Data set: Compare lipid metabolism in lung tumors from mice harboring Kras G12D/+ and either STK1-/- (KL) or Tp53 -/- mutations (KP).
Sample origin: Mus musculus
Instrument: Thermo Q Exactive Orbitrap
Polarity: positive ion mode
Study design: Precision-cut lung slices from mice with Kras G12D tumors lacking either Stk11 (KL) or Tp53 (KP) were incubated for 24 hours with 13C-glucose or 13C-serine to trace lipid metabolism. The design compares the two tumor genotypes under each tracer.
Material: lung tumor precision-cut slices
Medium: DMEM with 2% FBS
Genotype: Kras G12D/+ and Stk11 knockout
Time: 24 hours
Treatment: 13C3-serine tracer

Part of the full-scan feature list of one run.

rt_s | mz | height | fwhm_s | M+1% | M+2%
583 | 722.533 | 9.5e5 | 6 | 41 | 11
587 | 814.559 | 1.9e6 | 22 | 49 | -
587 | 770.531 | 1.6e6 | 9 | 43 | -
588 | 720.517 | 6.0e5 | 7 | 41 | -
589 | 750.563 | 1.9e6 | 9 | 40 | 10
590 | 803.543 | 2.6e6 | 4 | 54 | 14
590 | 798.587 | 7.5e5 | 4 | 49 | 10
590 | 606.476 | 3.0e6 | 5 | 36 | 6
591 | 628.458 | 5.7e5 | 5 | 38 | -
597 | 746.533 | 6.2e6 | 8 | 44 | -
597 | 768.515 | 6.9e5 | 7 | 46 | -
598 | 689.436 | 2.5e6 | 5 | 37 | 8
598 | 684.481 | 1.6e6 | 5 | 38 | 9
598 | 667.454 | 1.2e6 | 5 | 39 | 9
600 | 576.465 | 6.4e5 | 7 | 28 | -
601 | 606.449 | 6.4e5 | 6 | 40 | -
603 | 860.313 | 8.9e5 | 5 | 37 | 13
604 | 620.491 | 7.9e5 | 5 | 34 | -
604 | 823.490 | 6.1e5 | 5 | 44 | 13
605 | 711.646 | 1.1e6 | 4 | 48 | 10
605 | 858.527 | 6.3e5 | 5 | 50 | -
606 | 722.532 | 3.5e6 | 5 | 41 | 10
606 | 510.451 | 3.5e6 | 6 | 35 | 6
606 | 762.563 | 3.3e6 | 6 | 43 | 9
606 | 759.929 | 1.5e6 | 6 | 82 | -
606 | 1518.851 | 1.1e6 | 5 | 83 | 43
606 | 657.234 | 5.4e6 | 5 | 29 | 6
606 | 862.624 | 3.0e6 | 6 | 50 | 16
606 | 1540.833 | 1.5e6 | 6 | 77 | 38
606 | 1065.703 | 1.0e6 | 6 | 59 | 26
607 | 750.564 | 6.5e5 | 7 | 44 | -
607 | 790.558 | 6.3e5 | 14 | 47 | 20
608 | 710.496 | 4.5e6 | 6 | 42 | 8
608 | 715.451 | 3.7e6 | 6 | 41 | 9
608 | 693.469 | 3.2e6 | 6 | 40 | 9
608 | 580.433 | 2.7e6 | 6 | 35 | 7
608 | 838.558 | 1.1e6 | 11 | 47 | -
610 | 694.501 | 4.9e6 | 5 | 41 | 9
610 | 776.231 | 1.1e6 | 5 | 60 | 47
610 | 774.563 | 4.1e6 | 13 | 46 | -
611 | 872.527 | 8.0e5 | 5 | 48 | -
611 | 571.396 | 7.4e5 | 4 | 37 | -
612 | 822.563 | 2.7e6 | 7 | 51 | -
612 | 815.483 | 1.2e6 | 6 | 50 | 26
612 | 566.441 | 8.0e5 | 5 | 43 | -
612 | 800.579 | 7.0e5 | 10 | - | -
612 | 772.548 | 6.3e6 | 8 | 43 | -
612 | 775.490 | 2.0e6 | 6 | 53 | 13
612 | 810.527 | 1.6e6 | 10 | 53 | 28
612 | 829.483 | 6.0e5 | 4 | 44 | -
613 | 793.500 | 1.1e6 | 7 | 46 | -
613 | 757.479 | 9.0e5 | 6 | 46 | -
613 | 752.507 | 8.8e5 | 6 | - | -
613 | 824.527 | 8.6e5 | 5 | 44 | 12
613 | 606.448 | 6.7e6 | 6 | 35 | 6
613 | 571.471 | 2.1e6 | 5 | 40 | 7
613 | 848.527 | 1.0e6 | 5 | 47 | -
614 | 814.558 | 2.8e6 | 10 | 51 | -
614 | 1169.714 | 8.2e5 | 5 | 69 | 23
614 | 751.489 | 6.7e5 | 5 | - | -
614 | 717.469 | 5.5e5 | 5 | 40 | -
614 | 545.456 | 2.3e6 | 5 | 38 | -
614 | 734.496 | 9.3e5 | 5 | 47 | -
614 | 727.489 | 9.1e5 | 6 | 43 | 15
614 | 709.479 | 7.5e5 | 6 | 37 | -
614 | 745.500 | 6.9e5 | 5 | - | -
615 | 722.532 | 3.3e6 | 5 | 43 | 11
615 | 1153.718 | 1.1e6 | 5 | 67 | 29
615 | 632.463 | 7.3e5 | 5 | - | -
615 | 820.547 | 4.9e6 | 6 | 50 | -
615 | 798.563 | 3.8e6 | 6 | 50 | -
615 | 649.659 | 7.3e5 | 4 | 43 | -
616 | 741.466 | 2.6e6 | 8 | 37 | 8
616 | 1156.738 | 8.2e5 | 4 | 48 | 18
616 | 509.455 | 8.1e5 | 4 | 30 | -
616 | 564.401 | 6.5e5 | 6 | 26 | -
617 | 674.475 | 6.5e5 | 9 | 38 | -
618 | 595.471 | 1.4e6 | 6 | 42 | -
618 | 784.511 | 1.2e6 | 5 | 52 | -
618 | 841.641 | 6.9e5 | 6 | 60 | 22
618 | 767.483 | 6.1e5 | 9 | 48 | -
618 | 528.191 | 7.0e5 | 6 | 22 | -
620 | 719.484 | 6.1e6 | 8 | 39 | 11
620 | 889.498 | 2.9e6 | 7 | 60 | 19
620 | 760.511 | 1.3e6 | 6 | 44 | -
620 | 893.323 | 8.5e5 | 6 | 50 | 16
620 | 867.516 | 6.3e6 | 5 | 51 | 17
620 | 831.495 | 4.5e6 | 5 | 55 | 14
620 | 898.542 | 1.0e6 | 7 | 55 | -
620 | 800.578 | 7.8e5 | 13 | - | -
620 | 881.516 | 6.1e5 | 7 | 53 | 21
621 | 796.547 | 7.0e6 | 6 | 52 | -
621 | 743.486 | 7.7e5 | 6 | 58 | -
621 | 824.579 | 6.7e5 | 10 | - | -
621 | 800.530 | 6.3e5 | 5 | 43 | -
621 | 732.553 | 6.0e5 | 42 | - | -
622 | 843.516 | 3.9e6 | 5 | 55 | 18
622 | 807.495 | 2.5e6 | 5 | 50 | 15
622 | 536.467 | 2.0e6 | 6 | 37 | -
622 | 672.457 | 8.1e5 | 5 | - | -
622 | 865.498 | 1.8e6 | 6 | 58 | -
622 | 850.541 | 1.2e6 | 9 | 53 | 13
623 | 819.516 | 6.3e6 | 6 | 52 | 15
623 | 783.495 | 5.2e6 | 5 | 47 | 13
623 | 750.564 | 4.7e6 | 6 | 43 | 11
623 | 752.506 | 2.5e6 | 6 | - | -
623 | 590.195 | 6.2e5 | 5 | - | -
624 | 841.498 | 3.3e6 | 5 | 55 | -
624 | 756.517 | 1.1e6 | 8 | - | -
624 | 590.479 | 9.3e5 | 5 | 39 | -
624 | 992.738 | 1.0e6 | 7 | 73 | 31
625 | 778.508 | 1.7e6 | 8 | - | -
625 | 547.519 | 1.2e6 | 5 | 39 | 9
625 | 1171.730 | 5.9e5 | 4 | 84 | 39
625 | 753.506 | 4.0e6 | 6 | 42 | 9
625 | 793.500 | 2.4e6 | 5 | 48 | -
625 | 535.471 | 2.4e6 | 8 | 31 | -
625 | 771.516 | 2.0e6 | 6 | 44 | 10
625 | 788.544 | 2.0e6 | 5 | 46 | -
625 | 760.498 | 6.9e5 | 7 | 26 | -
625 | 724.511 | 6.6e5 | 6 | - | -
626 | 621.487 | 4.0e6 | 7 | 43 | 10
626 | 810.527 | 3.5e6 | 6 | 55 | -
626 | 735.495 | 2.1e6 | 5 | 36 | -
626 | 815.482 | 6.5e5 | 6 | 53 | -
627 | 540.503 | 4.9e6 | 5 | 34 | 7
627 | 673.527 | 4.7e6 | 6 | 47 | 9
627 | 729.543 | 1.3e6 | 5 | 46 | -
627 | 703.490 | 1.0e6 | 5 | 42 | -
627 | 842.590 | 7.2e5 | 6 | - | -
628 | 632.464 | 5.7e6 | 6 | 37 | 10
628 | 721.500 | 1.3e6 | 6 | 42 | -
628 | 685.479 | 1.3e6 | 6 | 41 | 12
628 | 599.493 | 1.0e6 | 5 | 14 | -
628 | 1489.993 | 8.5e5 | 14 | 105 | -
628 | 767.482 | 5.5e6 | 5 | 40 | -
628 | 874.543 | 4.2e6 | 5 | 56 | -
628 | 857.516 | 3.4e6 | 5 | 51 | -
628 | 1511.976 | 1.1e6 | 5 | 89 | -
628 | 879.498 | 7.3e5 | 5 | 58 | -
628 | 510.487 | 6.0e5 | 7 | 33 | -
629 | 886.559 | 2.0e6 | 6 | 52 | -
629 | 925.786 | 9.4e5 | 30 | - | -
629 | 1225.740 | 8.1e5 | 7 | - | -
629 | 948.559 | 7.1e5 | 5 | 62 | 18
629 | 851.521 | 1.9e6 | 5 | 53 | 17
629 | 692.521 | 8.9e5 | 5 | 52 | -
629 | 869.533 | 7.3e5 | 6 | 60 | 17
629 | 783.458 | 5.9e5 | 5 | 55 | -
630 | 924.558 | 2.2e6 | 4 | 55 | -
630 | 873.763 | 1.1e6 | 20 | 51 | -
630 | 907.532 | 1.0e6 | 6 | 63 | 19
630 | 642.529 | 5.6e5 | 20 | - | -
631 | 923.779 | 4.3e6 | 30 | 61 | -
631 | 881.516 | 5.9e5 | 5 | 53 | -
631 | 884.542 | 3.2e6 | 5 | 54 | -
631 | 833.516 | 1.2e6 | 15 | 55 | 16
631 | 594.448 | 7.2e5 | 5 | 36 | -
632 | 778.522 | 2.1e6 | 6 | - | -
632 | 776.579 | 1.8e6 | 12 | 50 | 13
632 | 859.532 | 1.7e6 | 6 | - | -
632 | 1461.961 | 9.0e5 | 5 | 101 | -
632 | 876.559 | 2.1e6 | 6 | 55 | -
632 | 780.515 | 1.1e6 | 9 | 54 | -
633 | 717.466 | 7.0e6 | 5 | 41 | 8
633 | 1411.945 | 4.0e6 | 4 | 78 | 39
633 | 1439.979 | 1.7e6 | 5 | 83 | -
633 | 733.442 | 6.7e5 | 5 | 55 | -
633 | 1406.990 | 1.1e6 | 4 | 91 | 40
633 | 827.521 | 1.1e6 | 10 | 51 | -
633 | 790.559 | 6.9e5 | 5 | - | -
633 | 754.533 | 6.6e5 | 5 | 51 | -
634 | 860.542 | 4.5e6 | 5 | 52 | 29
634 | 671.502 | 2.6e6 | 5 | 42 | 11
634 | 1370.969 | 1.1e6 | 4 | 85 | 36
634 | 804.551 | 7.3e5 | 10 | 40 | -
634 | 800.579 | 1.5e6 | 18 | - | -
634 | 1503.995 | 1.1e6 | 4 | 76 | 40
634 | 794.531 | 8.2e5 | 14 | - | -
634 | 1537.992 | 5.6e5 | 7 | 92 | -
635 | 826.543 | 5.8e6 | 6 | 45 | -
635 | 759.495 | 5.2e6 | 5 | 44 | 12
635 | 769.500 | 5.0e6 | 5 | 38 | -
635 | 680.522 | 2.1e6 | 4 | 38 | 13
635 | 843.515 | 1.9e6 | 7 | 49 | -
635 | 623.385 | 1.3e6 | 4 | 37 | -
635 | 566.453 | 1.0e6 | 6 | 35 | -
635 | 791.482 | 9.1e5 | 5 | 45 | -
635 | 808.585 | 6.3e5 | 6 | 49 | -
635 | 795.516 | 6.7e6 | 6 | 51 | 11
635 | 836.542 | 5.2e6 | 6 | 50 | -
635 | 647.502 | 3.6e6 | 5 | 45 | 12
635 | 817.498 | 1.7e6 | 6 | 46 | -
635 | 831.498 | 9.1e5 | 5 | 44 | -
636 | 720.516 | 2.6e6 | 6 | 42 | -
636 | 819.517 | 1.8e6 | 5 | 50 | -
636 | 561.487 | 2.9e6 | 5 | 35 | -
636 | 750.527 | 1.3e6 | 5 | 44 | -
636 | 642.436 | 8.1e5 | 4 | 37 | -
636 | 733.501 | 7.0e5 | 5 | 53 | -
